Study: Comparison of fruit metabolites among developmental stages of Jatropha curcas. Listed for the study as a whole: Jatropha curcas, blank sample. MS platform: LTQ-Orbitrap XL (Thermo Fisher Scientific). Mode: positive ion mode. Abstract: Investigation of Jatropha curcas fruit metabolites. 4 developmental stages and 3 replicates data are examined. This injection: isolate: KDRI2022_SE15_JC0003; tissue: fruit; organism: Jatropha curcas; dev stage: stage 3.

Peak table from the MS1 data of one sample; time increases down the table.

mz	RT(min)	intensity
502.119	15.71	8.0e4
231.170	15.71	6.8e4
509.050	15.71	4.2e4
247.129	15.74	1.4e5
120.024	15.74	7.1e4
536.204	15.74	4.8e4
782.116	15.74	3.9e4
251.034	15.77	2.3e5
229.155	15.77	1.8e5
837.119	15.77	8.3e4
375.187	15.77	7.0e4
190.065	15.77	3.9e4
261.144	15.80	2.0e5
151.039	15.80	9.2e4
125.986	15.80	6.2e4
243.134	15.80	6.0e4
235.176	15.80	5.1e4
127.039	15.83	2.2e5
294.637	15.83	1.7e5
135.102	15.83	3.8e4
307.081	15.86	1.6e5
271.060	15.86	8.7e4
553.261	15.86	5.6e4
235.169	15.86	4.0e4
130.008	15.89	2.9e5
143.040	15.89	1.6e5
235.185	15.89	7.7e4
180.136	15.89	5.7e4
100.112	15.89	4.7e4
741.203	15.89	4.2e4
761.214	15.92	2.4e5
346.197	15.92	1.3e5
342.213	15.92	1.1e5
743.203	15.92	1.1e5
834.407	15.92	6.9e4
453.139	15.92	4.9e4
415.448	15.96	5.7e4
818.914	15.99	2.0e5
546.613	15.99	5.0e4
785.779	15.99	4.6e4
116.976	15.99	4.5e4
785.578	15.99	4.2e4
811.919	16.02	3.5e5
785.378	16.02	6.4e4
290.171	16.02	4.2e4
448.181	16.05	1.1e5
411.951	16.05	1.0e5
884.620	16.05	3.9e4
127.039	16.08	2.3e5
201.993	16.08	9.0e4
185.117	16.08	3.8e4
541.281	16.11	1.9e5
510.194	16.11	1.5e5
201.008	16.11	8.0e4
145.086	16.11	6.8e4
113.060	16.11	5.5e4
548.932	16.11	4.9e4
467.082	16.14	2.1e5
664.172	16.14	5.8e4
348.176	16.14	5.6e4
318.166	16.14	5.4e4
288.192	16.14	4.2e4
315.071	16.18	1.3e5
787.099	16.18	7.5e4
192.061	16.18	5.0e4
247.129	16.18	4.6e4
261.131	16.21	2.1e5
270.191	16.21	1.2e5
445.265	16.21	1.2e5
306.695	16.21	8.6e4
277.105	16.21	8.6e4
229.155	16.27	2.6e5
318.118	16.27	7.3e4
301.092	16.27	5.4e4
143.050	16.27	3.7e4
231.170	16.30	1.3e5
307.081	16.30	8.0e4
228.134	16.33	8.2e4
816.219	16.33	3.6e4
741.203	16.36	9.0e4
447.208	16.36	5.8e4
629.171	16.40	1.3e5
619.129	16.40	4.4e4
637.140	16.40	4.0e4
323.040	16.43	3.3e5
507.074	16.43	1.7e5
509.051	16.43	1.3e5
253.118	16.43	1.1e5
485.092	16.43	9.9e4
611.161	16.43	8.8e4
474.173	16.43	8.0e4
290.523	16.43	6.1e4
153.018	16.43	5.9e4
262.023	16.43	5.3e4
831.083	16.43	3.8e4
555.056	16.46	2.2e5
986.205	16.46	1.9e5
282.537	16.46	1.7e5
1052.458	16.46	7.8e4
523.048	16.46	7.6e4
